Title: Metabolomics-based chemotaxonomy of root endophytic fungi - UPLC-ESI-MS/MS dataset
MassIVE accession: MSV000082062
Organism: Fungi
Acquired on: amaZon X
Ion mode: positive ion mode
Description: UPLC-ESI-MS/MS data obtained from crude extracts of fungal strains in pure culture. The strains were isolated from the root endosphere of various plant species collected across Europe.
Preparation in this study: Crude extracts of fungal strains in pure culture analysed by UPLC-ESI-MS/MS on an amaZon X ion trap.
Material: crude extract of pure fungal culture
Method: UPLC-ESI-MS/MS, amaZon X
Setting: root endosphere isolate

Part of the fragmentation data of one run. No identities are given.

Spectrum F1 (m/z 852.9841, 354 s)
380.2673 (4), 398.3162 (23), 399.3380 (7), 560.4146 (3), 561.4061 (2), 706.4170 (100), 706.6577 (8), 707.3557 (50), 708.3819 (11)

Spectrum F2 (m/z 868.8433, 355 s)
380.3391 (6), 398.3218 (47), 399.3014 (9), 490.9922 (2), 560.1293 (3), 706.4082 (88), 706.8386 (3), 707.3719 (22), 708.4031 (10), 722.3597 (100), 723.4216 (45), 724.2982 (7), 724.5327 (6), 727.0227 (2), 736.2198 (2), 786.0002 (2), 789.6782 (4), 794.8365 (4), 816.9924 (5), 831.8356 (3), 850.4154 (6), 866.3626 (2)

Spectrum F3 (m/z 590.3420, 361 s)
447.9944 (2), 466.0458 (3), 470.1161 (4), 480.1072 (4), 488.0846 (4), 510.0461 (50), 511.0499 (12), 512.0781 (4), 528.0638 (35), 529.0400 (17), 530.0190 (3), 547.1421 (3), 554.0037 (34), 555.0322 (14), 555.9935 (5), 572.0030 (100), 572.9683 (28), 573.9685 (5)

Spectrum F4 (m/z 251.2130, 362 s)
191.0376 (2), 207.0898 (18), 221.0322 (62), 233.0315 (100), 234.0126 (4)

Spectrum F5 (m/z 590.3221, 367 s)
448.1131 (2), 452.0254 (2), 466.0718 (4), 467.0566 (3), 470.0178 (3), 480.0676 (4), 488.0818 (4), 509.0588 (3), 510.0437 (45), 511.0021 (22), 511.9959 (4), 528.0239 (34), 529.0180 (14), 530.0532 (3), 546.0060 (3), 554.0170 (33), 555.0391 (23), 556.0097 (7), 571.1010 (4), 572.0045 (100), 572.9991 (30), 574.0240 (6)

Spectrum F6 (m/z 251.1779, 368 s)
191.0580 (2), 207.0680 (18), 221.0610 (81), 233.0283 (100), 233.9967 (3)

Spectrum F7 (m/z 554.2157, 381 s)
233.0382 (15), 448.9897 (7), 459.0375 (14), 459.9983 (9), 461.0836 (9), 474.0243 (12), 474.9642 (12), 477.0213 (11), 490.0099 (7), 491.0468 (6), 491.9983 (7), 492.9654 (12), 493.9990 (7), 502.9790 (39), 503.9212 (8), 507.0133 (8), 507.9685 (17), 517.0647 (6), 518.0359 (15), 519.0698 (10), 520.9720 (100), 521.9775 (26), 535.0095 (10), 536.0156 (52), 537.0398 (91), 537.9821 (23), 538.9922 (42), 540.0648 (12)

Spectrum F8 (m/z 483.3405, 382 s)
205.0461 (4), 233.0266 (54), 234.0219 (7), 235.0621 (5), 245.0085 (13), 247.0187 (2), 263.0234 (6), 421.1530 (4), 439.0633 (5), 440.1682 (2), 451.0851 (3), 465.0689 (100), 466.0767 (22), 467.1114 (3)

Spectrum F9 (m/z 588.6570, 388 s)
304.9042 (2), 330.8773 (2), 331.9025 (61), 332.9221 (100), 333.9199 (15), 342.9390 (3), 352.9046 (2), 370.9582 (5), 424.9359 (4), 441.9821 (4), 443.0318 (30), 444.0005 (11), 458.8019 (2), 460.0454 (8), 461.0383 (62), 462.0560 (16), 462.9480 (2), 487.0283 (3), 488.0369 (2), 553.1079 (5), 554.1267 (2), 571.0634 (2), 572.0543 (5)

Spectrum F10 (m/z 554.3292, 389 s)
249.9591 (5), 257.1156 (8), 288.0479 (59), 289.1072 (5), 290.1803 (7), 369.0534 (6), 420.6606 (100), 421.1135 (22), 421.7072 (19), 427.0023 (12), 432.1156 (10), 436.9592 (6), 463.0611 (10), 476.9036 (8), 483.0533 (7), 492.9726 (14), 494.0372 (7), 502.9597 (9), 510.0142 (6), 511.1731 (5), 512.8671 (6), 518.0319 (22), 520.9910 (27), 521.8981 (14), 536.0448 (13), 537.0782 (23), 538.1677 (7), 538.9895 (23)

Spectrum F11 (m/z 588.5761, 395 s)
212.8970 (7), 253.1015 (7), 320.9894 (8), 331.9511 (18), 332.9103 (39), 333.9205 (10), 334.9938 (100), 336.0044 (26), 337.0490 (16), 399.9918 (6), 418.0175 (10), 442.9895 (64), 444.0096 (18), 447.9904 (6), 461.0059 (95), 461.9078 (15), 462.9978 (8), 510.0445 (29), 527.0548 (10), 528.0579 (32), 544.0651 (8), 552.9919 (9), 554.0701 (59), 569.0460 (37), 570.0160 (46), 570.2427 (6), 571.0975 (24), 572.0411 (94)

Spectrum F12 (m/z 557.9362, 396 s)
463.0463 (9), 464.1056 (6), 466.0406 (6), 476.0712 (6), 478.0633 (15), 479.0093 (11), 481.0318 (51), 482.0258 (12), 492.0551 (9), 493.0124 (8), 494.0608 (11), 495.1384 (9), 496.0631 (69), 497.0818 (26), 498.0011 (5), 503.9853 (7), 508.0929 (5), 510.0322 (34), 511.0206 (15), 511.9891 (12), 513.0446 (6), 522.0126 (21), 522.9979 (15), 528.0530 (18), 537.9791 (18), 539.0833 (6), 540.0139 (100), 540.9801 (34)

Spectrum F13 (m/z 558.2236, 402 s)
290.0863 (13), 461.0789 (7), 478.0771 (11), 479.0981 (14), 480.0677 (9), 481.0399 (46), 482.1303 (9), 492.0698 (8), 493.0564 (7), 494.0677 (23), 495.0634 (17), 496.0828 (58), 497.0605 (20), 508.0584 (14), 509.0919 (8), 510.0491 (34), 512.0331 (7), 513.0530 (10), 521.1375 (9), 522.0543 (21), 525.9984 (9), 527.1075 (8), 528.0780 (17), 538.0254 (44), 539.0540 (31), 540.0260 (100), 541.0538 (40), 542.0154 (11)

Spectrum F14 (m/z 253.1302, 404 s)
158.9929 (3), 173.1140 (8), 177.1051 (6), 189.0132 (2), 191.0713 (74), 205.0383 (22), 206.0868 (4), 207.0771 (20), 215.0791 (13), 215.9004 (2), 217.0354 (62), 221.0399 (34), 222.0490 (5), 223.0593 (19), 223.9875 (2), 233.0390 (100), 234.0482 (18), 235.0307 (32)

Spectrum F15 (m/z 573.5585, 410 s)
322.0880 (6), 442.1277 (3), 443.9442 (3), 444.9721 (8), 445.9934 (4), 449.0169 (3), 470.0850 (4), 471.0444 (4), 472.0186 (3), 480.1543 (3), 490.1070 (3), 492.0318 (28), 493.0877 (10), 508.0506 (3), 510.0942 (56), 511.1005 (8), 512.0403 (60), 513.0306 (27), 526.1340 (4), 527.1206 (3), 528.0527 (5), 531.0295 (3), 540.1699 (3), 541.0150 (4), 554.0201 (98), 555.0461 (45), 556.0142 (100), 557.0139 (42)

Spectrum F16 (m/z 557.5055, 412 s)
475.9461 (7), 477.0971 (8), 479.0518 (15), 480.0067 (7), 481.0843 (20), 482.0242 (9), 492.0844 (9), 494.0511 (41), 494.9927 (11), 496.0231 (26), 497.0813 (9), 508.0320 (35), 509.0216 (9), 510.0665 (18), 511.0843 (8), 511.9619 (8), 519.9185 (9), 520.8978 (8), 522.1193 (13), 523.1630 (7), 526.0236 (20), 526.9763 (8), 527.9252 (6), 538.0319 (100), 538.9761 (32), 539.3356 (7), 540.0310 (53), 541.0100 (23)

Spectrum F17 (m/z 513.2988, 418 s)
317.0785 (17), 318.1106 (4), 329.1810 (5), 387.2000 (100), 388.1706 (22), 403.1589 (3), 443.1352 (13), 455.2034 (4), 494.2875 (2), 495.0924 (3)

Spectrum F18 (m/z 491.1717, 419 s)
329.2087 (5), 347.1452 (100), 348.1430 (16), 363.1586 (2), 365.1792 (16), 366.2523 (4), 443.1220 (2), 453.2533 (2), 471.1763 (3), 472.0269 (2), 472.2072 (2), 473.1824 (9), 474.1812 (4)

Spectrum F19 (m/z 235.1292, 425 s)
118.9592 (7), 121.0836 (5), 130.1156 (2), 149.1468 (4), 159.1994 (9), 160.9891 (4), 162.9901 (7), 165.0671 (22), 173.0400 (5), 174.9908 (7), 176.0206 (7), 189.0453 (50), 190.9850 (64), 192.0551 (9), 193.1194 (18), 203.0532 (3), 204.9640 (13), 206.0525 (4), 207.0593 (100), 217.0221 (50), 217.9906 (6), 220.0158 (31)

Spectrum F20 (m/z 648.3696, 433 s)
260.9470 (3), 305.0090 (3), 306.7963 (2), 307.9373 (3), 310.9319 (5), 311.8904 (6), 321.8988 (3), 331.8868 (7), 332.9114 (3), 333.9530 (7), 334.9381 (33), 335.8821 (5), 347.9118 (2), 358.9406 (5), 360.8449 (6), 361.9648 (14), 362.8883 (4), 364.8983 (22), 391.9215 (100), 392.8868 (40), 413.7292 (3), 451.9258 (3), 457.9110 (3), 461.0060 (2), 484.9153 (3), 488.9821 (4), 519.7157 (7), 519.9452 (6)

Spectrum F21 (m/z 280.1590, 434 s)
119.9670 (4), 153.0336 (11), 154.0140 (2), 180.0315 (100), 181.0058 (11), 181.9792 (9), 207.0555 (2), 232.0845 (2), 248.1952 (3), 249.1079 (3), 252.1569 (6)

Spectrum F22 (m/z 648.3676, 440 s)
281.9221 (3), 307.9397 (3), 310.9270 (7), 311.9786 (6), 320.0173 (4), 321.9771 (3), 331.9304 (2), 332.9337 (5), 333.9933 (9), 334.9723 (23), 335.8774 (4), 358.9317 (2), 361.0074 (5), 361.9180 (11), 362.9852 (9), 364.9874 (20), 390.0067 (6), 390.9584 (3), 391.9481 (100), 392.9236 (27), 393.9440 (3), 441.0501 (3), 459.0108 (3), 471.0157 (5), 489.0172 (4), 520.0048 (5), 521.0075 (5), 617.0970 (4)

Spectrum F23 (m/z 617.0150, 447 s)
290.0548 (8), 318.0920 (10), 320.1041 (100), 321.1216 (14), 473.0248 (2), 490.9185 (2)

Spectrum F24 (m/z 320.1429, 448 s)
150.0529 (2), 161.0067 (3), 161.9693 (24), 190.0031 (12), 259.1019 (2), 272.1149 (5), 273.1803 (4), 290.0887 (100), 291.0284 (12), 291.1990 (3), 301.0927 (5), 303.0903 (3)

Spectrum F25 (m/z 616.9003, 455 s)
290.1227 (8), 318.0809 (17), 319.1205 (5), 320.0859 (100), 321.1087 (13), 366.0865 (4), 472.9656 (4), 487.0421 (2), 491.0045 (4), 578.9796 (2), 597.1983 (4), 598.0078 (5), 599.1902 (3), 600.0262 (2)

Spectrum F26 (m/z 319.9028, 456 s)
150.1049 (2), 161.9354 (16), 190.0118 (18), 191.9732 (3), 228.1272 (2), 261.1476 (3), 271.1089 (4), 272.0745 (10), 273.1789 (7), 290.0621 (100), 291.1995 (6), 300.0728 (4), 301.1487 (11)

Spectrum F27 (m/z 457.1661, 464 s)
189.1046 (12), 233.0564 (12), 277.1392 (10), 285.1350 (21), 291.1570 (13), 297.1354 (15), 301.0825 (12), 311.2247 (10), 325.2063 (14), 341.2141 (11), 347.2036 (25), 352.0411 (10), 369.1324 (10), 385.2482 (9), 397.9895 (14), 403.2638 (15), 409.2010 (10), 410.0713 (10), 415.9134 (10), 419.2112 (32), 421.2296 (52), 422.2033 (18), 427.2019 (11), 437.2167 (100), 438.2149 (37), 439.2037 (99), 440.1917 (45), 441.0880 (11)

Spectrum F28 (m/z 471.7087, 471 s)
221.0929 (18), 233.0606 (23), 241.0955 (9), 253.1752 (9), 275.1494 (14), 281.0565 (7), 292.9852 (9), 295.0847 (8), 313.1716 (10), 323.2048 (8), 331.2216 (10), 355.2054 (19), 359.1860 (8), 369.2609 (8), 381.2767 (9), 391.2218 (10), 401.1765 (17), 417.1610 (8), 419.2067 (8), 425.2125 (11), 435.2255 (37), 436.2468 (10), 437.2760 (31), 449.0948 (10), 452.1575 (18), 453.1850 (100), 454.1752 (26), 455.2350 (48)

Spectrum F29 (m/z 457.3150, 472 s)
227.0974 (7), 263.1422 (7), 267.1035 (7), 269.0691 (9), 271.0471 (12), 285.1220 (8), 291.0307 (86), 291.9802 (9), 295.1507 (7), 309.1265 (14), 313.1663 (7), 315.1429 (8), 391.2893 (8), 393.2696 (8), 403.2008 (14), 409.1922 (19), 419.1324 (12), 420.4179 (7), 421.2593 (36), 422.2376 (10), 423.1120 (9), 427.2314 (7), 428.0973 (9), 437.2284 (53), 438.2063 (39), 439.2329 (100), 440.2531 (24), 441.1115 (9)

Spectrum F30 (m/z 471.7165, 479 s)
207.0532 (12), 221.0028 (10), 233.0498 (10), 234.0257 (10), 253.0238 (9), 255.1073 (7), 283.1119 (10), 299.2172 (7), 301.0748 (13), 339.1428 (8), 343.0273 (8), 347.1494 (66), 361.1373 (8), 370.9994 (7), 377.1578 (7), 379.2448 (13), 391.1810 (8), 395.2491 (8), 413.0809 (13), 419.2349 (12), 427.1898 (12), 435.1891 (26), 436.1571 (8), 437.2416 (43), 452.1440 (11), 453.2375 (71), 454.2178 (38), 455.1986 (100)

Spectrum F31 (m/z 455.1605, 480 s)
209.1392 (7), 223.1023 (7), 233.0580 (7), 279.1056 (10), 281.1165 (9), 283.2216 (10), 299.1628 (9), 311.1553 (7), 325.1275 (8), 335.1493 (6), 337.1420 (13), 365.0384 (7), 377.2007 (7), 389.1876 (9), 391.1907 (7), 401.1875 (10), 407.2159 (24), 408.1949 (9), 409.2048 (9), 417.1783 (13), 419.1914 (25), 420.2979 (8), 425.2258 (11), 435.1664 (37), 436.1600 (22), 437.2356 (100), 438.1945 (50), 439.1802 (7)

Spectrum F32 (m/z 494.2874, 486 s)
291.9182 (3), 292.9922 (5), 435.0165 (13), 436.0180 (4), 448.9915 (3), 450.0817 (4), 451.0244 (29), 452.0066 (11), 453.0523 (3), 463.9850 (3), 465.0089 (7), 466.0296 (9), 467.0072 (2), 476.0886 (4), 477.1046 (4), 478.9850 (100), 479.9647 (29), 481.0005 (7), 491.9543 (3)

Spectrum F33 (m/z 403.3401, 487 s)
245.0215 (2), 247.0182 (12), 273.0164 (50), 274.0233 (4), 291.0201 (51), 292.0473 (9), 359.1442 (100), 360.1076 (20), 385.0611 (5)

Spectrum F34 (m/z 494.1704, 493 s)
273.0139 (4), 292.9968 (7), 294.0080 (4), 318.7414 (3), 341.0571 (5), 356.9708 (6), 387.2015 (4), 423.0647 (6), 434.0776 (4), 435.0336 (11), 436.0361 (10), 450.0664 (5), 450.9687 (100), 452.0133 (37), 453.0213 (9), 454.1347 (8), 457.1995 (10), 464.0151 (4), 465.0732 (20), 466.0402 (15), 468.0661 (4), 475.2270 (12), 475.9454 (13), 476.2466 (7), 477.1617 (9), 478.9957 (94), 479.9367 (29), 481.0652 (5)

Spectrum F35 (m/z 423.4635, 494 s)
209.1157 (9), 223.0450 (23), 241.8967 (9), 243.0751 (9), 279.2278 (16), 283.1064 (11), 293.9907 (9), 295.0880 (100), 312.1476 (10), 324.1609 (12), 327.3344 (11), 335.1473 (8), 343.1780 (8), 351.1464 (56), 352.1001 (10), 361.9603 (14), 369.0528 (75), 369.2291 (9), 370.1981 (13), 377.0941 (12), 377.9862 (9), 393.3275 (10), 403.2483 (11), 404.3276 (29), 404.9323 (12), 405.2391 (11), 406.3270 (12), 414.2602 (11)

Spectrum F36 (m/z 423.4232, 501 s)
231.0459 (10), 233.0544 (9), 237.0653 (10), 243.1330 (9), 251.0544 (14), 265.0486 (8), 267.1776 (8), 277.0917 (11), 291.0891 (9), 295.0921 (16), 305.1698 (9), 307.1336 (12), 324.3353 (27), 325.1758 (9), 335.1808 (16), 336.0725 (9), 351.0872 (16), 353.1592 (11), 363.1744 (10), 365.0471 (22), 369.0959 (13), 387.2160 (22), 403.1477 (22), 404.2104 (19), 405.1927 (100), 405.3244 (15), 406.2494 (19), 407.1816 (18)

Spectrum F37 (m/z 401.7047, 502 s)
201.0556 (5), 245.0590 (3), 247.0296 (7), 273.0161 (12), 291.0395 (31), 359.1519 (100), 383.1359 (2), 385.0984 (8)

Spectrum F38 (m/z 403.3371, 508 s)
247.0776 (10), 272.9970 (16), 291.0474 (54), 291.9958 (5), 359.1486 (100), 360.1515 (20), 361.1775 (2), 367.1189 (3), 385.1418 (14), 386.0617 (3)

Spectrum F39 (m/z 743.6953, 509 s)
365.0467 (13), 403.0981 (16), 446.1115 (8), 463.0088 (8), 511.1194 (10), 513.1756 (19), 525.1861 (12), 537.1933 (8), 539.2262 (54), 540.1960 (17), 551.1865 (26), 553.1816 (10), 565.2528 (9), 567.1730 (17), 568.1989 (12), 569.2126 (69), 570.1555 (16), 581.2338 (11), 614.0904 (12), 632.1791 (8), 683.3345 (15), 695.3610 (16), 696.3253 (8), 713.2838 (100), 714.2927 (48), 715.3123 (11), 725.2781 (21), 726.4091 (14)

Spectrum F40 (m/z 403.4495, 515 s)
245.0181 (3), 247.0564 (4), 272.9764 (6), 291.0460 (21), 292.0010 (3), 341.1332 (3), 359.1451 (100), 360.1263 (22), 385.1031 (11), 386.1054 (3)

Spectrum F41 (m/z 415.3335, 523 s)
117.0179 (5), 119.1183 (100), 119.9960 (20), 125.0845 (5), 133.0564 (20), 145.1486 (4), 150.9594 (5), 200.1153 (5), 233.0217 (6), 246.8524 (8), 251.1049 (5), 258.9603 (7), 276.9651 (12), 279.0561 (6), 280.0156 (10), 289.2120 (7), 295.0990 (44), 325.3032 (5), 355.9593 (5), 369.2224 (5), 370.2737 (19), 392.2740 (6), 392.8345 (5), 393.1367 (4), 396.0925 (10), 397.1031 (20), 397.3347 (6), 399.1155 (5)

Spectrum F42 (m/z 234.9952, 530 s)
107.0844 (2), 121.0666 (4), 128.9278 (3), 131.0352 (11), 135.1514 (4), 137.0625 (5), 149.0958 (4), 151.0616 (2), 158.1939 (3), 159.0841 (20), 159.9695 (3), 161.0258 (3), 163.1035 (17), 165.0454 (12), 173.0993 (17), 175.0398 (8), 176.0643 (12), 189.0341 (100), 191.0812 (51), 193.0627 (21), 205.0453 (2), 207.1198 (8), 217.0462 (62), 220.0158 (8)

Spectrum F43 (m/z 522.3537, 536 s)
463.0858 (11), 464.0570 (3), 479.0579 (6), 480.0383 (4), 491.9663 (3), 506.0357 (4), 507.0358 (100), 508.0146 (34), 509.0118 (6)

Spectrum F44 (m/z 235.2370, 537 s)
115.0843 (2), 117.1131 (3), 121.0123 (7), 129.0817 (5), 129.9947 (6), 131.0305 (6), 132.9595 (3), 135.0660 (4), 156.9282 (7), 159.0523 (8), 159.9654 (5), 160.9904 (13), 163.0705 (3), 165.1151 (4), 173.1081 (26), 174.9668 (3), 176.0864 (5), 189.0403 (100), 191.0217 (33), 192.1030 (5), 192.7728 (3), 193.0046 (14), 203.8345 (5), 205.0839 (2), 217.0576 (42), 219.8646 (2), 220.1621 (10)

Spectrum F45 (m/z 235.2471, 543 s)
121.1194 (4), 130.1102 (3), 131.0938 (11), 133.0784 (2), 135.0869 (3), 141.0841 (4), 149.0587 (7), 155.1158 (2), 158.0289 (5), 159.0504 (29), 161.0237 (4), 163.0678 (26), 165.0528 (4), 173.0994 (29), 175.0542 (5), 176.0608 (17), 189.0585 (100), 191.0806 (57), 192.0828 (12), 193.0251 (27), 205.0567 (5), 207.0810 (14), 217.0449 (55), 219.0843 (4), 220.0317 (10)

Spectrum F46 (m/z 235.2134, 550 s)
105.0221 (3), 109.1467 (5), 121.1364 (6), 131.1322 (21), 135.0531 (5), 145.1781 (5), 149.0756 (6), 155.0271 (4), 158.0869 (7), 159.0488 (20), 160.1393 (6), 161.0680 (8), 162.9413 (9), 163.1199 (6), 165.0244 (14), 173.0159 (24), 175.0414 (3), 176.0424 (17), 189.0716 (100), 191.0480 (53), 191.9537 (3), 192.1500 (3), 193.0249 (30), 205.0094 (3), 207.0651 (3), 217.0605 (76), 220.0511 (4), 222.7405 (3)

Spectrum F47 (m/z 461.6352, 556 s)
207.0782 (11), 215.1095 (4), 229.0682 (4), 247.0811 (3), 256.0461 (6), 267.0964 (4), 283.1138 (7), 285.1877 (3), 299.1044 (4), 300.1519 (3), 301.2351 (3), 319.1885 (4), 333.1950 (3), 365.1577 (4), 383.2951 (4), 407.2217 (6), 417.2328 (4), 424.3711 (5), 425.2438 (33), 426.3032 (12), 427.2508 (4), 431.2467 (5), 432.2154 (3), 441.9897 (7), 442.3113 (9), 443.2755 (100), 444.2596 (38), 445.1207 (8)

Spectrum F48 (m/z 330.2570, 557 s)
239.0566 (4), 306.0049 (5), 306.9724 (100), 308.0106 (14), 308.9619 (8), 311.1058 (8), 312.1327 (3), 324.9242 (9), 325.2474 (3), 326.0994 (12), 326.3797 (15), 326.7862 (10), 327.0677 (5), 327.9448 (7), 328.2623 (10)

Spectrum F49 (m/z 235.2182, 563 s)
104.9307 (3), 121.0874 (9), 130.0493 (3), 131.0399 (11), 137.0062 (9), 145.0218 (3), 149.0010 (13), 151.0565 (10), 156.9592 (4), 158.0908 (10), 159.0814 (40), 160.1064 (8), 161.0677 (6), 163.1267 (12), 165.0167 (7), 173.0677 (50), 174.1202 (8), 175.0341 (8), 176.0382 (15), 177.8969 (5), 184.9588 (3), 189.0960 (96), 191.0371 (95), 192.0044 (22), 193.0198 (50), 203.0532 (4), 207.0820 (3), 217.0427 (100)

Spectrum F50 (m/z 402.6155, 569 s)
128.0141 (10), 146.0434 (53), 229.0340 (9), 251.0712 (10), 255.9922 (19), 267.9919 (9), 273.0348 (9), 274.0804 (11), 283.2304 (46), 289.1335 (9), 291.0039 (35), 300.2610 (9), 315.1241 (12), 329.1302 (8), 341.1212 (11), 343.2651 (20), 359.1684 (100), 360.2369 (11), 366.1497 (19), 372.1844 (9), 380.2518 (13), 383.1704 (33), 384.2313 (32), 385.1265 (24), 386.1170 (8), 398.9906 (12), 399.4227 (11), 400.2661 (10)

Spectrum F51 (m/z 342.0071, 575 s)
132.1292 (3), 155.1411 (82), 156.1139 (19), 186.2224 (100), 187.1953 (14), 200.2544 (3), 202.1323 (2), 213.0647 (3), 213.8692 (4), 225.1710 (4), 232.0219 (2), 257.0529 (2), 265.9905 (3), 283.0010 (4), 285.0153 (2), 288.0566 (4), 300.0773 (2), 314.0306 (6), 316.8997 (2), 319.0655 (7), 322.1295 (5), 323.1226 (10), 328.0479 (2), 329.9756 (20), 331.1415 (5)
